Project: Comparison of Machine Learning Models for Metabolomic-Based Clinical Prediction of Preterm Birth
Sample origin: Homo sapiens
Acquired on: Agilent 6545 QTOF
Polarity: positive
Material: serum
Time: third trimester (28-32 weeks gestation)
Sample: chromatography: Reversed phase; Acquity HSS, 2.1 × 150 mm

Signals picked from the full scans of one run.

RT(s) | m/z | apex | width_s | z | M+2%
45 | 68.982 | 1.4e3 | 4 | - | -
45 | 74.033 | 8.4e2 | 3 | - | -
45 | 73.532 | 3.9e3 | 3 | - | -
45 | 91.014 | 2.9e3 | 3 | - | -
45 | 126.999 | 2.0e3 | 3 | - | -
45 | 66.018 | 1.4e3 | 3 | - | -
45 | 168.025 | 1.4e3 | 3 | - | -
46 | 149.953 | 9.3e2 | 3 | - | -
46 | 223.988 | 7.2e2 | 4 | - | -
46 | 133.097 | 1.6e3 | 2 | - | -
46 | 130.086 | 1.1e3 | 2 | - | -
46 | 157.083 | 9.7e2 | 32 | - | -
46 | 168.077 | 4.3e3 | 2 | - | -
46 | 147.113 | 3.2e3 | 2 | - | -
46 | 116.070 | 1.5e3 | 2 | - | -
46 | 198.940 | 7.6e2 | 3 | - | -
47 | 140.068 | 5.4e3 | 3 | - | -
47 | 220.934 | 1.2e3 | 2 | - | -
47 | 156.077 | 3.0e3 | 4 | - | -
47 | 272.943 | 1.6e3 | 2 | - | -
47 | 288.921 | 1.3e3 | 3 | - | -
47 | 204.957 | 1.2e3 | 2 | - | -
48 | 189.160 | 1.2e3 | 4 | - | -
48 | 340.930 | 7.2e2 | 2 | - | -
49 | 191.076 | 2.3e3 | 3 | - | -
49 | 327.050 | 9.6e2 | 3 | - | -
49 | 287.069 | 6.7e2 | 3 | - | -
49 | 197.101 | 5.4e3 | 3 | - | -
49 | 200.040 | 1.1e3 | 4 | - | -
49 | 177.060 | 1.0e3 | 3 | - | -
50 | 906.823 | 3.9e3 | 2 | 1 | -
50 | 242.924 | 3.8e3 | 3 | - | -
50 | 974.810 | 2.3e3 | 2 | - | -
50 | 736.854 | 1.4e3 | 2 | - | -
50 | 668.867 | 1.4e3 | 2 | - | -
50 | 804.841 | 1.0e3 | 2 | - | -
50 | 378.898 | 9.4e2 | 3 | - | -
50 | 600.879 | 9.2e2 | 2 | - | -
50 | 872.828 | 8.0e2 | 2 | - | -
50 | 446.885 | 9.9e2 | 3 | - | -
51 | 416.065 | 4.3e3 | 3 | - | -
51 | 420.883 | 3.7e3 | 2 | - | -
51 | 556.857 | 2.3e3 | 1 | - | -
51 | 488.871 | 2.2e3 | 2 | - | -
51 | 624.845 | 2.0e3 | 1 | - | -
51 | 692.832 | 1.8e3 | 1 | - | -
51 | 760.819 | 1.3e3 | 1 | - | -
51 | 605.179 | 4.5e3 | 1 | - | -
51 | 218.919 | 4.4e3 | 2 | - | -
51 | 352.896 | 3.3e3 | 2 | - | -
51 | 221.018 | 2.6e3 | 4 | - | -
51 | 484.052 | 2.1e3 | 3 | - | -
51 | 284.909 | 1.1e3 | 2 | - | -
51 | 454.201 | 1.1e3 | 2 | - | -
51 | 354.893 | 8.5e2 | 2 | - | -
51 | 552.039 | 7.6e2 | 2 | - | -
51 | 410.855 | 1.4e3 | 2 | - | -
51 | 191.040 | 1.2e3 | 6 | - | -
51 | 478.842 | 1.0e3 | 2 | - | -
51 | 412.852 | 9.1e2 | 2 | - | -
51 | 232.896 | 8.6e2 | 2 | - | -
52 | 342.867 | 1.0e3 | 2 | - | -
52 | 274.880 | 7.6e2 | 2 | - | -
52 | 400.825 | 7.1e2 | 2 | - | -
52 | 364.052 | 8.7e2 | 3 | - | -
52 | 391.120 | 8.6e2 | 2 | - | -
52 | 402.822 | 6.9e2 | 2 | - | -
53 | 208.891 | 1.2e3 | 3 | - | -
53 | 134.018 | 7.1e2 | 3 | - | -
53 | 206.894 | 2.1e3 | 3 | - | -
53 | 266.849 | 7.6e2 | 2 | - | -
54 | 383.114 | 2.6e3 | 8 | 1 | -
54 | 219.026 | 1.1e3 | 5 | - | -
55 | 129.102 | 1.0e3 | 7 | - | -
55 | 114.091 | 1.0e3 | 4 | - | -
55 | 312.781 | 9.1e2 | 4 | - | -
55 | 94.065 | 7.6e2 | 3 | - | -
55 | 96.922 | 6.8e2 | 8 | - | -
55 | 90.091 | 3.9e3 | 3 | - | -
55 | 80.947 | 3.7e3 | 7 | - | -
55 | 227.125 | 2.1e3 | 3 | - | -
55 | 372.736 | 1.5e3 | 4 | - | -
55 | 374.733 | 1.1e3 | 4 | - | -
55 | 432.692 | 9.9e2 | 3 | - | -
55 | 316.775 | 8.4e2 | 4 | - | -
55 | 154.058 | 7.6e2 | 8 | - | -
55 | 370.739 | 7.5e2 | 4 | - | -
55 | 106.086 | 7.0e2 | 3 | - | -
55 | 488.653 | 6.7e2 | 3 | - | -
55 | 256.820 | 3.3e3 | 4 | - | -
55 | 196.864 | 1.9e3 | 4 | - | -
55 | 314.778 | 1.4e3 | 4 | - | -
55 | 258.817 | 1.4e3 | 4 | - | -
55 | 430.695 | 1.0e3 | 3 | - | -
56 | 254.823 | 2.3e3 | 4 | - | -
56 | 82.945 | 9.2e2 | 8 | - | -
56 | 138.053 | 2.8e3 | 12 | - | -
56 | 198.862 | 1.7e3 | 4 | - | -
56 | 494.840 | 7.4e2 | 4 | - | -
56 | 338.049 | 1.8e3 | 9 | - | -
56 | 318.968 | 1.1e3 | 7 | - | -
57 | 74.096 | 1.4e3 | 6 | - | -
57 | 261.011 | 1.1e3 | 7 | - | -
57 | 271.214 | 1.9e3 | 3 | 1 | 35
57 | 139.087 | 8.2e2 | 8 | - | -
58 | 153.102 | 1.8e3 | 4 | - | -
58 | 156.099 | 1.1e3 | 6 | - | -
58 | 172.133 | 7.7e2 | 7 | - | -
58 | 267.227 | 7.5e2 | 2 | - | -
58 | 206.138 | 7.1e2 | 9 | - | -
58 | 162.050 | 6.9e2 | 4 | - | -
58 | 158.117 | 1.7e3 | 7 | - | -
58 | 123.091 | 1.3e3 | 4 | - | -
58 | 174.150 | 1.2e3 | 6 | - | -
58 | 251.195 | 1.1e3 | 3 | - | -
58 | 214.142 | 1.0e3 | 6 | - | -
58 | 208.154 | 1.0e3 | 6 | - | -
58 | 166.123 | 7.0e2 | 5 | - | -
58 | 154.084 | 2.8e3 | 8 | - | -
58 | 276.216 | 2.8e3 | 4 | 1 | -
58 | 302.121 | 2.5e3 | 6 | - | -
58 | 116.107 | 1.7e3 | 3 | - | -
58 | 102.128 | 9.9e2 | 6 | - | -
58 | 146.091 | 8.0e2 | 7 | - | -
59 | 204.123 | 2.3e3 | 8 | - | -
59 | 166.086 | 1.6e3 | 8 | - | -
59 | 158.153 | 1.5e3 | 7 | - | -
59 | 224.128 | 1.3e3 | 6 | - | -
59 | 176.127 | 1.2e3 | 9 | - | -
59 | 254.099 | 1.0e3 | 8 | - | -
59 | 203.141 | 9.6e2 | 7 | - | -
59 | 215.139 | 8.3e2 | 7 | - | -
59 | 173.092 | 4.6e3 | 7 | - | -
59 | 210.112 | 1.6e3 | 8 | - | -
59 | 213.123 | 1.5e3 | 8 | - | -
59 | 320.157 | 8.0e2 | 8 | - | -
59 | 169.058 | 1.1e3 | 10 | - | -
59 | 208.095 | 1.1e3 | 8 | - | -
60 | 147.076 | 2.6e3 | 12 | - | -
60 | 196.097 | 1.3e3 | 7 | - | -
60 | 102.091 | 8.8e2 | 9 | - | -
60 | 178.107 | 2.4e3 | 11 | - | -
60 | 305.119 | 1.1e3 | 8 | - | -
60 | 218.138 | 1.0e3 | 6 | - | -
60 | 250.104 | 1.0e3 | 9 | - | -
60 | 120.065 | 8.9e2 | 11 | - | -
60 | 110.071 | 7.5e2 | 10 | - | -
61 | 262.127 | 2.9e3 | 8 | - | -
61 | 186.112 | 2.6e3 | 8 | - | -
61 | 159.027 | 1.9e3 | 10 | - | -
61 | 241.154 | 1.7e3 | 6 | 1 | -
61 | 220.117 | 1.2e3 | 9 | - | -
61 | 225.123 | 8.9e2 | 7 | - | -
61 | 141.067 | 8.5e2 | 10 | - | -
61 | 231.083 | 2.7e3 | 9 | - | -
61 | 150.058 | 2.1e3 | 8 | - | -
61 | 187.107 | 1.8e3 | 8 | - | -
61 | 128.070 | 1.8e3 | 9 | - | -
61 | 188.128 | 1.4e3 | 9 | - | -
61 | 214.070 | 4.6e3 | 8 | - | -
61 | 182.081 | 2.1e3 | 8 | - | -
61 | 202.107 | 1.9e3 | 8 | - | -
61 | 156.063 | 1.7e3 | 10 | - | -
61 | 230.064 | 1.2e3 | 10 | - | -
61 | 246.097 | 8.7e2 | 8 | - | -
61 | 261.093 | 7.4e2 | 10 | - | -
62 | 130.049 | 5.1e3 | 10 | 1 | -
62 | 199.118 | 4.7e3 | 8 | 1 | -
62 | 232.118 | 4.1e3 | 8 | - | -
62 | 198.073 | 1.9e3 | 9 | - | -
62 | 291.104 | 1.8e3 | 9 | - | -
62 | 172.096 | 1.6e3 | 7 | - | -
62 | 208.069 | 1.5e3 | 8 | - | -
62 | 219.083 | 1.4e3 | 9 | - | -
62 | 133.079 | 1.2e3 | 10 | - | -
62 | 170.079 | 1.2e3 | 11 | - | -
62 | 229.119 | 1.1e3 | 9 | - | -
62 | 228.123 | 1.0e3 | 9 | - | -
62 | 205.067 | 9.7e2 | 13 | - | -
62 | 244.079 | 9.0e2 | 10 | - | -
62 | 90.054 | 8.0e2 | 14 | - | -
62 | 214.107 | 7.8e2 | 7 | - | -
62 | 170.041 | 6.6e2 | 10 | - | -
62 | 187.058 | 3.4e3 | 12 | 1 | -
62 | 130.086 | 2.8e3 | 9 | - | -
62 | 289.088 | 2.4e3 | 9 | 1 | -
62 | 282.094 | 1.7e3 | 8 | - | -
62 | 160.097 | 1.4e3 | 9 | - | -
62 | 247.078 | 1.3e3 | 8 | - | -
62 | 210.073 | 9.8e2 | 9 | - | -
62 | 246.133 | 9.4e2 | 5 | - | -
62 | 217.118 | 8.5e2 | 6 | - | -
62 | 308.132 | 8.2e2 | 9 | - | -
62 | 275.111 | 7.5e2 | 9 | - | -
62 | 205.048 | 6.9e2 | 9 | - | -
62 | 206.102 | 1.1e3 | 7 | - | -
62 | 224.089 | 8.0e2 | 8 | - | -
63 | 260.112 | 4.9e3 | 9 | 1 | -
63 | 217.068 | 3.0e3 | 10 | - | -
63 | 188.092 | 2.9e3 | 10 | - | -
63 | 72.081 | 2.8e3 | 10 | - | -
63 | 240.083 | 2.0e3 | 8 | - | -
63 | 169.035 | 1.8e3 | 8 | - | -
63 | 137.046 | 1.2e3 | 8 | - | -
63 | 234.097 | 9.8e2 | 9 | - | -
63 | 278.122 | 9.4e2 | 9 | - | -
63 | 242.138 | 8.7e2 | 12 | - | -
63 | 186.087 | 4.4e3 | 8 | - | -
63 | 152.069 | 7.9e2 | 10 | - | -
63 | 234.133 | 7.3e2 | 9 | - | -
63 | 324.128 | 4.2e3 | 9 | 1 | -
63 | 173.042 | 1.6e3 | 9 | - | -
63 | 192.086 | 1.1e3 | 13 | - | -
63 | 227.138 | 6.7e2 | 4 | - | -
64 | 213.036 | 4.8e3 | 7 | - | -
64 | 190.107 | 1.7e3 | 9 | - | -
64 | 200.089 | 1.2e3 | 10 | - | -
64 | 228.084 | 1.2e3 | 10 | - | -
64 | 276.143 | 1.2e3 | 10 | - | -
64 | 70.064 | 1.4e3 | 10 | - | -
64 | 184.058 | 8.3e2 | 10 | - | -
65 | 294.153 | 2.8e3 | 10 | 1 | -
65 | 86.096 | 1.7e3 | 9 | - | -
66 | 229.068 | 4.9e3 | 9 | - | -
67 | 154.047 | 2.1e3 | 8 | - | -
67 | 129.052 | 1.8e3 | 12 | - | -
68 | 159.063 | 7.2e2 | 12 | - | -
68 | 89.071 | 1.7e3 | 5 | - | -
68 | 223.049 | 1.1e3 | 10 | - | -
68 | 224.936 | 8.0e2 | 7 | - | -
69 | 215.052 | 4.4e3 | 8 | 1 | -
69 | 156.036 | 1.3e3 | 8 | - | -
69 | 98.984 | 1.2e3 | 7 | - | -
69 | 202.060 | 7.1e2 | 7 | - | -
70 | 112.530 | 2.8e3 | 7 | - | -
70 | 131.929 | 1.4e3 | 8 | - | -
70 | 172.956 | 6.8e2 | 9 | - | -
70 | 182.950 | 8.2e2 | 9 | - | -
70 | 238.013 | 1.6e3 | 8 | - | -
70 | 104.039 | 9.5e2 | 7 | - | -
71 | 209.059 | 1.5e3 | 8 | - | -
71 | 103.022 | 1.9e3 | 8 | - | -
71 | 81.009 | 7.3e2 | 7 | - | -
71 | 114.025 | 1.0e3 | 7 | - | -
72 | 66.004 | 1.5e3 | 6 | - | -
72 | 188.000 | 1.0e3 | 7 | - | -
72 | 157.083 | 7.6e2 | 8 | - | -
72 | 193.997 | 1.3e3 | 6 | - | -
72 | 112.990 | 1.1e3 | 7 | - | -
72 | 113.029 | 7.6e2 | 7 | - | -
72 | 286.043 | 7.8e2 | 6 | - | -
73 | 215.069 | 1.3e3 | 5 | - | -
73 | 94.504 | 1.1e3 | 7 | - | -
73 | 86.517 | 1.9e3 | 5 | - | -
73 | 89.507 | 1.9e3 | 5 | - | -
73 | 137.019 | 7.7e2 | 6 | - | -
74 | 158.044 | 1.2e3 | 3 | - | -
74 | 132.987 | 1.0e3 | 3 | - | -
74 | 191.971 | 7.4e2 | 4 | - | -
74 | 269.053 | 3.0e3 | 5 | - | -
74 | 158.962 | 1.2e3 | 4 | - | -
74 | 132.003 | 1.1e3 | 4 | - | -
74 | 140.068 | 3.4e3 | 4 | - | -
74 | 192.979 | 2.5e3 | 5 | - | -
75 | 313.079 | 1.3e3 | 2 | - | -
75 | 111.020 | 1.1e3 | 2 | - | -
75 | 221.032 | 4.0e3 | 9 | - | -
75 | 324.127 | 3.8e3 | 3 | - | -
75 | 154.085 | 1.8e3 | 5 | - | -
75 | 249.094 | 9.4e2 | 4 | - | -
75 | 235.997 | 7.8e2 | 9 | - | -
75 | 219.083 | 3.4e3 | 8 | - | -
75 | 199.083 | 3.2e3 | 7 | - | -
75 | 230.063 | 2.4e3 | 4 | - | -
75 | 156.063 | 1.9e3 | 7 | - | -
75 | 126.053 | 1.7e3 | 7 | - | -
75 | 299.029 | 1.0e3 | 6 | - | -
75 | 110.975 | 9.9e2 | 9 | - | -
75 | 140.031 | 7.9e2 | 5 | - | -
75 | 250.094 | 7.3e2 | 4 | - | -
75 | 208.068 | 6.7e2 | 4 | - | -
76 | 173.042 | 3.8e3 | 4 | - | -
76 | 205.067 | 3.2e3 | 6 | - | -
76 | 157.046 | 2.2e3 | 5 | - | -
76 | 152.069 | 1.7e3 | 4 | - | -
76 | 229.119 | 1.2e3 | 3 | - | -
76 | 284.168 | 9.9e2 | 2 | - | -
76 | 209.089 | 9.0e2 | 7 | - | -
76 | 160.060 | 8.8e2 | 4 | - | -
76 | 273.093 | 7.9e2 | 13 | - | -
76 | 247.130 | 7.6e2 | 4 | - | -
76 | 208.094 | 7.0e2 | 5 | - | -
76 | 148.096 | 3.0e3 | 4 | - | -
76 | 176.091 | 2.6e3 | 3 | - | -
76 | 216.122 | 2.5e3 | 3 | - | -
76 | 204.063 | 2.2e3 | 3 | - | -
76 | 289.088 | 2.0e3 | 10 | - | -
76 | 219.098 | 1.9e3 | 2 | - | -
76 | 144.101 | 1.9e3 | 3 | - | -
76 | 236.112 | 1.6e3 | 3 | - | -
76 | 231.046 | 1.5e3 | 3 | - | -
76 | 198.112 | 1.5e3 | 3 | - | -
76 | 240.083 | 1.4e3 | 4 | - | -
76 | 233.099 | 1.4e3 | 8 | - | -
76 | 227.102 | 1.3e3 | 3 | - | -
76 | 156.100 | 1.3e3 | 5 | - | -
76 | 259.128 | 1.2e3 | 3 | - | -
76 | 155.081 | 1.2e3 | 3 | - | -
76 | 245.112 | 1.1e3 | 2 | - | -
76 | 299.195 | 1.1e3 | 3 | - | -
76 | 381.135 | 1.1e3 | 3 | - | -
76 | 267.057 | 1.1e3 | 3 | - | -
76 | 176.127 | 1.0e3 | 4 | - | -
76 | 190.143 | 1.0e3 | 3 | - | -
76 | 275.120 | 1.0e3 | 2 | - | -
76 | 293.169 | 9.2e2 | 3 | - | -
76 | 146.117 | 8.8e2 | 4 | - | -
76 | 162.076 | 8.8e2 | 3 | - | -
76 | 264.139 | 8.1e2 | 2 | - | -
76 | 96.044 | 8.1e2 | 5 | - | -
76 | 285.179 | 7.6e2 | 3 | - | -
76 | 245.149 | 7.3e2 | 3 | - | -
76 | 334.091 | 6.8e2 | 3 | - | -
76 | 91.054 | 5.6e3 | 3 | 1 | -
76 | 113.107 | 5.4e3 | 3 | - | -
76 | 153.040 | 5.4e3 | 3 | - | -
76 | 190.107 | 4.9e3 | 3 | 1 | -
76 | 312.110 | 4.7e3 | 3 | 1 | -
76 | 234.096 | 4.3e3 | 3 | 1 | -
76 | 95.049 | 4.1e3 | 3 | - | -
76 | 166.086 | 4.0e3 | 3 | 1 | -
76 | 318.118 | 3.9e3 | 2 | 1 | -
76 | 311.195 | 3.9e3 | 4 | 1 | -
76 | 160.132 | 3.7e3 | 3 | - | -
76 | 186.112 | 3.5e3 | 3 | - | -
76 | 187.107 | 3.4e3 | 3 | - | -
76 | 246.096 | 3.3e3 | 3 | - | -
76 | 128.070 | 2.8e3 | 3 | - | -
76 | 172.096 | 2.7e3 | 3 | - | -
76 | 104.052 | 2.7e3 | 3 | - | -
76 | 110.071 | 2.5e3 | 4 | - | -
76 | 110.059 | 2.4e3 | 5 | - | -
76 | 227.138 | 2.3e3 | 3 | - | -
76 | 326.122 | 2.2e3 | 3 | 1 | -
76 | 244.117 | 2.2e3 | 3 | - | -
76 | 174.114 | 2.2e3 | 2 | - | -
76 | 228.122 | 2.1e3 | 3 | - | -
76 | 152.031 | 2.0e3 | 4 | - | -
76 | 116.106 | 2.0e3 | 3 | - | -
76 | 174.150 | 1.9e3 | 4 | - | -
76 | 102.055 | 1.8e3 | 3 | - | -
76 | 297.179 | 1.8e3 | 3 | 1 | -
76 | 254.123 | 1.5e3 | 3 | - | -
76 | 305.083 | 1.5e3 | 3 | - | -
76 | 172.132 | 1.5e3 | 4 | - | -
76 | 184.058 | 1.5e3 | 7 | - | -
76 | 226.106 | 1.3e3 | 4 | - | -
76 | 153.102 | 1.2e3 | 3 | - | -
76 | 214.142 | 1.2e3 | 4 | - | -
76 | 216.093 | 1.2e3 | 3 | - | -
76 | 206.138 | 1.2e3 | 3 | - | -
76 | 127.049 | 1.2e3 | 3 | - | -
76 | 246.133 | 1.2e3 | 3 | - | -
76 | 366.113 | 1.2e3 | 3 | - | -
76 | 114.054 | 1.1e3 | 4 | - | -
76 | 193.096 | 1.1e3 | 3 | - | -
76 | 146.092 | 1.0e3 | 4 | - | -
76 | 125.074 | 1.0e3 | 3 | - | -
76 | 315.190 | 1.0e3 | 3 | - | -
76 | 100.075 | 1.0e3 | 3 | - | -
76 | 186.148 | 9.9e2 | 3 | - | -
76 | 224.089 | 9.2e2 | 4 | - | -
76 | 174.077 | 9.1e2 | 3 | - | -
76 | 179.117 | 9.1e2 | 4 | - | -
76 | 84.044 | 9.1e2 | 3 | - | -
76 | 256.078 | 9.1e2 | 4 | - | -
76 | 203.138 | 9.0e2 | 4 | - | -
76 | 201.123 | 9.0e2 | 3 | - | -
76 | 95.024 | 9.0e2 | 4 | - | -
76 | 132.065 | 8.9e2 | 4 | - | -
76 | 250.127 | 8.5e2 | 3 | - | -
76 | 146.081 | 8.4e2 | 3 | - | -
76 | 286.092 | 8.1e2 | 3 | - | -
76 | 267.169 | 7.4e2 | 3 | - | -
76 | 223.107 | 7.2e2 | 5 | - | -
76 | 357.163 | 6.7e2 | 2 | - | -
76 | 103.054 | 6.7e2 | 3 | - | -
77 | 213.123 | 4.7e3 | 4 | - | -
77 | 210.112 | 4.5e3 | 3 | - | -
77 | 260.111 | 4.0e3 | 3 | - | -
77 | 188.128 | 3.8e3 | 3 | - | -
77 | 138.090 | 3.7e3 | 4 | - | -
77 | 247.078 | 3.0e3 | 8 | - | -
77 | 204.123 | 2.9e3 | 3 | - | -
77 | 208.153 | 2.8e3 | 3 | - | -
77 | 337.145 | 2.3e3 | 6 | - | -
77 | 234.133 | 2.1e3 | 3 | - | -
77 | 214.106 | 2.0e3 | 3 | - | -
77 | 113.034 | 1.9e3 | 4 | - | -
77 | 308.132 | 1.8e3 | 4 | 1 | -
